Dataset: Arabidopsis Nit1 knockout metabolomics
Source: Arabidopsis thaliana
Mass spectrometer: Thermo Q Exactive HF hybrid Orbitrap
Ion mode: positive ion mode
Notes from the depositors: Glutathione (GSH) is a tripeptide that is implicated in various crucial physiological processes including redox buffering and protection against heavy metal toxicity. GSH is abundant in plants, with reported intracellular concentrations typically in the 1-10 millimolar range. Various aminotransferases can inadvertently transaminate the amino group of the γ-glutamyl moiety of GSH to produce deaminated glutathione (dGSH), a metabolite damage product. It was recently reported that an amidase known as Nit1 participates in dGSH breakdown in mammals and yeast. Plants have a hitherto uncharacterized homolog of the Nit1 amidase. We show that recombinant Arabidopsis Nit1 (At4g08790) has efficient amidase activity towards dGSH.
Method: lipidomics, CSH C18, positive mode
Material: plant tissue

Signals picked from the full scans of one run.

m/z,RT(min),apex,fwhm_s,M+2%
226.9517,7.34,6.0e5,4,-
317.1154,7.34,4.3e5,6,-
414.2702,7.34,4.3e5,7,-
216.9231,7.34,3.6e5,4,-
920.7176,7.35,9.5e5,4,19
214.1057,7.35,5.6e5,12,-
214.0804,7.36,1.1e6,4,-
898.7355,7.37,1.2e6,6,-
721.5969,7.37,1.0e6,4,15
214.0744,7.37,3.5e5,5,-
787.6013,7.38,3.2e6,6,19
595.6510,7.38,1.4e6,3,-
901.5477,7.38,1.1e6,4,23
814.6331,7.38,1.1e6,4,14
810.6780,7.38,1.0e6,5,25
209.0811,7.38,8.9e5,4,-
530.5282,7.38,7.7e5,3,-
191.0706,7.38,7.3e5,5,-
553.6047,7.38,6.7e5,3,-
716.6409,7.38,4.8e5,4,-
609.6665,7.38,4.4e5,3,-
623.2516,7.38,3.3e5,2,-
395.3678,7.38,4.9e5,4,-
962.6892,7.38,4.2e5,3,-
952.6594,7.38,4.2e5,3,40
608.5414,7.38,3.5e5,3,-
437.3466,7.38,3.3e5,4,-
131.1626,7.40,1.9e6,8,-
765.6174,7.40,7.0e5,3,-
409.3835,7.40,6.2e5,3,-
694.6147,7.40,3.5e5,3,-
769.4866,7.40,3.3e5,5,-
397.3834,7.41,3.2e6,3,-
814.6723,7.41,2.2e6,4,29
859.2530,7.41,1.3e6,3,46
883.2513,7.41,6.6e5,3,52
423.2748,7.41,4.6e5,3,-
894.0287,7.41,3.8e5,4,-
167.0342,7.41,3.2e5,11,-
208.5625,7.41,3.2e5,3,-
808.5498,7.42,2.4e6,4,12
208.0567,7.42,8.4e5,4,-
208.3068,7.42,7.0e5,4,-
208.5564,7.42,5.9e5,3,-
208.0628,7.42,5.6e5,4,-
208.3129,7.42,4.3e5,4,-
895.0305,7.42,3.9e5,2,-
909.5292,7.43,8.2e5,6,-
870.5676,7.43,5.1e5,4,-
424.7943,7.43,4.5e5,5,-
856.5506,7.43,4.5e5,2,-
217.8965,7.44,2.8e6,4,-
218.1403,7.44,2.7e6,4,-
218.1472,7.44,1.7e6,4,-
313.2740,7.44,1.1e6,3,-
341.3055,7.44,1.1e6,4,-
597.5456,7.44,1.0e6,3,-
593.2765,7.44,8.1e5,4,-
630.5982,7.44,4.8e5,3,-
674.6094,7.44,4.7e5,2,-
304.2076,7.44,6.2e5,3,-
840.9761,7.44,5.1e5,4,-
635.5014,7.44,4.4e5,4,-
613.5718,7.45,1.1e6,4,-
642.6046,7.45,1.0e6,4,-
878.6899,7.45,4.3e5,2,-
1000.7582,7.46,1.0e6,3,-
573.4885,7.46,6.0e5,3,-
681.6041,7.46,5.7e5,4,-
404.7786,7.46,3.6e5,5,-
951.5148,7.47,3.9e5,4,-
214.0314,7.47,3.3e5,6,-
721.5968,7.48,3.5e6,5,10
784.6593,7.48,3.1e6,5,13
716.6411,7.48,2.2e6,5,-
1026.7755,7.48,1.4e6,4,-
575.5044,7.48,8.8e5,3,-
1002.7642,7.48,3.5e5,2,-
677.4871,7.48,3.3e5,2,-
870.6963,7.48,1.1e6,4,-
247.1669,7.48,6.0e5,50,-
641.5919,7.48,3.8e5,4,-
789.6156,7.49,6.7e5,5,23
214.1453,7.49,3.6e5,4,-
828.6490,7.50,3.6e5,4,-
519.4781,7.51,2.0e6,4,-
640.5886,7.51,1.0e6,5,-
645.5442,7.51,7.8e5,7,-
541.4598,7.51,4.8e5,4,-
1031.7308,7.51,4.1e5,5,36
620.5775,7.54,2.1e6,3,12
692.6568,7.54,7.5e5,3,-
714.6392,7.54,5.6e5,3,-
595.4734,7.54,4.3e5,4,-
667.6442,7.54,1.9e6,4,-
647.4601,7.54,1.8e6,4,11
680.5991,7.54,1.2e6,4,-
436.3427,7.54,1.0e6,23,-
325.2209,7.54,7.5e5,24,-
317.1154,7.54,4.9e5,10,-
411.7863,7.54,4.3e5,4,-
802.6337,7.54,4.2e5,4,-
685.5548,7.54,3.5e5,4,-
666.6408,7.56,3.8e6,4,-
688.6230,7.56,2.6e6,4,12
878.7072,7.57,8.1e5,5,-
414.2703,7.57,5.8e5,10,-
856.7256,7.57,5.1e5,4,-
129.1024,7.57,4.9e5,20,-
744.5941,7.58,4.7e5,3,-
302.1449,7.59,1.6e6,11,-
214.1021,7.59,1.2e6,9,-
214.0994,7.59,1.1e6,2,-
214.1056,7.59,5.7e5,10,-
706.6339,7.59,5.3e5,4,-
214.0347,7.59,3.2e5,5,-
780.6306,7.61,7.6e5,9,-
226.9516,7.61,7.3e5,11,-
522.5619,7.61,3.7e5,4,-
785.5866,7.61,3.6e5,4,-
684.6516,7.61,3.6e5,4,-
413.2669,7.61,2.3e6,9,-
216.9231,7.61,5.7e5,10,-
847.6439,7.64,2.9e6,4,17
842.6885,7.64,1.8e6,5,22
854.6642,7.64,1.4e6,4,18
214.1013,7.64,9.5e5,4,-
876.6469,7.64,5.7e5,4,-
383.3679,7.64,3.9e5,5,-
671.5600,7.64,3.7e5,3,-
214.0805,7.64,1.6e6,12,-
666.6047,7.64,4.3e5,4,-
587.5046,7.64,3.3e5,5,-
670.6144,7.65,4.3e5,4,-
635.5775,7.65,3.7e5,4,-
908.7331,7.65,3.3e5,3,-
214.1480,7.66,4.0e5,6,-
413.8019,7.66,5.6e5,4,-
214.1007,7.67,1.3e6,13,-
425.3784,7.68,5.9e5,5,-
716.6414,7.68,5.1e5,4,-
751.6397,7.69,3.7e6,4,18
151.0756,7.69,1.7e6,4,-
789.5950,7.69,1.4e6,4,25
872.6170,7.69,1.2e6,5,-
192.1631,7.69,8.7e5,4,-
899.6066,7.69,6.8e5,3,-
558.5255,7.69,5.9e5,4,-
192.1688,7.69,5.6e5,4,-
192.4140,7.69,5.5e5,4,-
767.6558,7.69,4.8e5,3,-
407.3679,7.69,4.2e5,5,-
192.4196,7.69,3.4e5,4,-
207.1585,7.69,3.3e5,3,-
532.4403,7.69,3.3e5,8,-
414.3039,7.69,3.3e5,7,-
1000.7584,7.69,3.3e5,2,-
772.2744,7.69,5.0e5,4,-
773.2751,7.69,4.4e5,3,49
522.5616,7.71,2.7e6,3,8
886.7359,7.71,1.7e6,3,20
908.7176,7.71,1.6e6,3,18
766.6523,7.71,8.8e5,4,-
492.4057,7.71,3.2e5,5,-
613.5717,7.72,1.6e6,4,-
630.5984,7.72,9.2e5,4,-
546.5260,7.72,7.4e5,2,-
892.2447,7.72,7.3e5,3,67
409.3835,7.72,7.3e5,3,-
769.4897,7.72,6.1e5,3,-
371.2410,7.72,3.8e5,43,-
750.6301,7.72,3.8e5,6,-
663.4547,7.72,3.7e5,5,-
449.3426,7.72,3.3e5,2,-
749.6236,7.72,3.3e5,6,-
214.1092,7.74,3.3e5,10,-
279.1415,7.74,4.0e5,30,-
448.8412,7.74,3.7e5,5,-
653.5643,7.75,1.1e6,3,15
628.5889,7.75,5.6e5,3,-
651.6190,7.75,3.7e5,4,-
308.2078,7.75,3.4e5,28,-
425.8020,7.75,3.4e5,3,-
669.5385,7.75,3.3e5,2,-
633.5441,7.76,1.3e6,3,9
218.1211,7.76,3.3e5,8,-
216.9231,7.77,5.5e5,7,-
646.5934,7.78,5.2e5,5,-
821.6272,7.80,3.6e5,4,-
835.6439,7.81,3.1e6,3,18
830.6885,7.81,1.7e6,4,19
784.5500,7.81,1.7e6,7,12
722.6461,7.81,4.5e5,3,-
534.4228,7.81,3.3e5,4,-
395.3677,7.82,5.4e5,4,-
392.7786,7.82,3.3e5,6,-
214.0804,7.84,1.6e6,15,-
214.0743,7.84,6.2e5,35,-
279.1454,7.84,3.4e5,26,-
144.1750,7.85,5.5e5,35,-
536.4387,7.85,3.3e5,7,-
214.9536,7.87,3.5e5,3,-
213.2316,7.87,3.4e5,3,-
668.6565,7.87,2.4e6,4,13
397.3836,7.87,2.4e6,4,-
782.6460,7.87,9.9e5,4,-
1002.7751,7.87,9.7e5,4,26
690.6386,7.87,7.9e5,4,-
1007.7302,7.87,4.2e5,4,-
877.6350,7.87,3.2e5,4,-
710.6671,7.88,1.8e6,4,11
595.4735,7.88,1.0e6,3,-
854.6649,7.88,9.7e5,3,-
732.6488,7.88,7.4e5,6,-
575.5047,7.88,7.2e5,3,-
680.6566,7.88,5.4e5,3,-
597.4888,7.89,1.1e6,2,-
747.6089,7.89,6.1e5,6,-
1032.8417,7.89,5.0e5,5,28
813.5707,7.89,3.9e5,3,-
896.6748,7.89,3.5e5,4,-
846.6965,7.89,3.2e5,3,-
214.1017,7.90,1.3e6,19,-
214.1456,7.90,4.0e5,16,-
733.6523,7.91,3.4e5,5,-
784.6616,7.92,8.8e5,4,14
878.7066,7.92,3.6e5,4,-
214.0708,7.92,3.9e5,17,-
907.3460,7.93,9.3e5,3,-
892.2398,7.93,5.4e5,4,45
891.2386,7.93,4.7e5,4,-
976.3390,7.93,3.3e5,4,-
226.5610,7.94,1.9e6,4,-
933.2723,7.94,1.8e6,4,78
958.2711,7.94,1.7e6,4,53
226.8111,7.94,1.6e6,4,-
957.2728,7.94,1.6e6,4,-
227.0607,7.94,1.5e6,4,-
226.5683,7.94,1.1e6,4,-
907.1553,7.94,1.0e6,3,48
226.8184,7.94,9.6e5,4,-
227.0679,7.94,8.8e5,4,-
789.6179,7.94,6.5e5,4,-
216.9231,7.94,6.0e5,8,-
977.3392,7.94,5.1e5,2,-
227.3177,7.94,4.8e5,3,-
226.9517,7.96,6.5e5,8,-
317.1155,7.97,4.3e5,11,-
1037.7941,7.97,4.3e5,8,-
842.6652,7.99,4.6e5,4,-
135.0840,7.99,3.3e5,12,-
413.2668,7.99,2.4e6,8,-
879.0226,7.99,9.8e5,3,-
922.7332,8.00,3.0e6,4,19
323.1970,8.00,4.0e5,6,-
214.1021,8.02,1.3e6,6,-
558.5595,8.02,8.7e5,3,-
878.5207,8.02,5.5e5,4,-
279.1775,8.02,3.6e5,51,-
900.7515,8.03,2.6e6,5,17
623.6824,8.03,1.5e6,4,5
867.6486,8.03,8.2e5,3,-
581.6367,8.03,6.0e5,4,-
789.6170,8.03,3.3e5,3,-
163.1331,8.03,1.8e6,12,-
214.1490,8.04,3.1e5,3,-
862.6934,8.04,1.7e6,4,19
784.6616,8.04,1.1e6,4,17
409.3835,8.04,5.4e5,4,-
722.6465,8.04,4.3e5,4,-
637.6980,8.04,3.4e5,5,-
425.3787,8.07,3.7e5,2,-
663.5336,8.07,2.3e6,5,12
383.3679,8.07,1.8e6,3,-
823.6436,8.07,1.6e6,5,-
715.5471,8.07,1.3e6,5,16
160.6480,8.07,9.8e5,3,-
669.6156,8.07,8.2e5,4,-
350.2548,8.07,7.2e5,117,-
160.6523,8.07,6.7e5,3,-
151.8888,8.07,6.0e5,3,-
161.8868,8.07,5.0e5,4,-
197.0811,8.07,4.6e5,4,-
160.8989,8.07,4.2e5,3,-
707.5169,8.07,4.2e5,5,-
883.0378,8.07,3.8e5,2,-
712.6817,8.07,3.8e5,4,-
663.4545,8.07,3.8e5,5,-
547.5097,8.07,3.8e5,2,-
151.8927,8.07,3.6e5,3,-
532.4401,8.08,4.1e5,6,-
702.6402,8.08,3.3e5,2,-
842.7023,8.08,3.3e5,4,-
214.1058,8.09,5.9e5,14,-
214.0708,8.09,4.2e5,9,-
230.1406,8.09,3.5e5,49,-
835.6008,8.09,3.3e5,5,-
705.5186,8.10,7.9e5,6,-
844.7046,8.12,3.4e5,6,-
749.6245,8.12,5.9e5,5,-
849.6592,8.14,4.2e5,4,-
317.1154,8.15,5.2e5,7,-
708.6300,8.15,4.5e5,4,-
830.6627,8.15,3.8e5,3,-
226.9517,8.17,7.4e5,7,-
216.9231,8.17,7.4e5,6,-
413.2669,8.18,2.6e6,7,-
131.1626,8.18,2.0e6,3,-
547.5096,8.19,5.9e5,5,-
716.6527,8.20,1.9e6,4,9
150.0269,8.20,3.2e6,4,-
163.1331,8.20,1.7e6,7,-
694.6723,8.21,3.3e6,4,11
967.2650,8.21,6.0e5,3,51
966.2649,8.21,5.9e5,3,-
698.6447,8.21,3.8e5,3,-
279.1454,8.21,3.8e5,18,-
409.3834,8.21,3.4e5,4,-
214.1472,8.22,3.5e5,23,-
150.0269,8.22,2.9e6,2,-
214.0743,8.24,7.1e5,33,-
846.2942,8.24,5.1e5,4,-
236.1680,8.25,1.9e6,15,-
847.2954,8.25,6.2e5,4,45
194.1214,8.25,3.6e5,10,-
720.6515,8.25,3.3e5,4,-
595.4712,8.25,5.0e5,3,-
279.1415,8.25,4.2e5,25,-
765.0093,8.25,3.4e5,3,-
597.4888,8.26,3.1e6,4,-
599.5042,8.26,7.4e5,3,-
694.6362,8.26,6.0e5,2,-
616.5393,8.26,4.0e5,5,-
853.6333,8.26,3.9e5,3,-
398.3869,8.28,3.4e6,4,-
401.2903,8.28,1.3e6,4,-
883.0372,8.28,3.2e5,2,-
615.5359,8.29,1.1e6,4,-
425.3783,8.29,2.1e6,4,-
698.6454,8.29,1.9e6,2,12
391.3363,8.29,1.3e6,4,-
681.6200,8.29,1.1e6,2,-
663.6089,8.29,1.0e6,4,16
878.6626,8.29,7.5e5,4,-
768.7236,8.29,4.9e5,3,-
399.3902,8.29,4.7e5,4,-
812.5814,8.29,4.5e5,4,-
338.3422,8.29,3.9e5,13,-
553.4414,8.30,3.3e6,5,11
268.2190,8.30,1.5e6,5,-
407.3678,8.30,1.3e6,4,-
177.1641,8.30,1.2e6,4,-
203.1796,8.30,9.1e5,4,-
134.3586,8.30,8.4e5,4,-
413.3208,8.30,7.4e5,5,-
595.4900,8.30,6.1e5,4,-
444.3756,8.30,5.6e5,4,-
134.3619,8.30,5.5e5,4,-
231.2109,8.30,5.5e5,5,-
445.3832,8.30,5.2e5,4,-
134.1069,8.30,4.6e5,6,-
457.3837,8.30,4.5e5,5,-
325.2897,8.30,4.2e5,5,-
724.6619,8.30,3.7e5,3,-
532.4405,8.30,3.6e5,13,-
335.2740,8.30,3.3e5,4,-
134.1101,8.30,3.2e5,6,-
214.0353,8.30,3.1e5,6,-
393.2912,8.31,4.8e5,20,-
341.3209,8.32,5.4e5,4,-
217.1953,8.32,3.7e5,4,-
327.3053,8.32,3.4e5,4,-
698.6622,8.33,3.5e6,4,16
749.6244,8.33,1.9e6,4,18
214.1021,8.33,1.4e6,24,-
179.1645,8.33,8.6e5,4,-
766.6515,8.33,8.3e5,6,-
179.1696,8.33,5.5e5,4,-
179.4154,8.33,4.5e5,4,-
214.0319,8.33,4.2e5,12,-
586.5571,8.33,3.8e5,4,-
142.0042,8.33,3.3e5,9,-
179.4203,8.33,3.3e5,4,-
214.0804,8.34,1.7e6,20,-
191.1797,8.34,3.4e5,5,-
858.7213,8.34,3.4e6,4,20
737.6009,8.34,8.5e5,3,-
771.6065,8.34,4.4e5,2,-
863.6749,8.35,1.8e6,4,20
477.4466,8.35,4.9e5,4,-
381.3522,8.35,3.7e5,4,-
149.1328,8.35,3.6e5,4,-
676.6042,8.36,2.1e6,5,15
850.6192,8.36,8.7e5,3,24
767.6545,8.36,5.1e5,5,-
652.5678,8.36,3.6e5,3,-
743.6828,8.36,3.5e5,3,-
744.7038,8.36,3.2e5,4,-
868.0380,8.37,7.1e5,2,-
867.5362,8.37,4.1e5,3,-
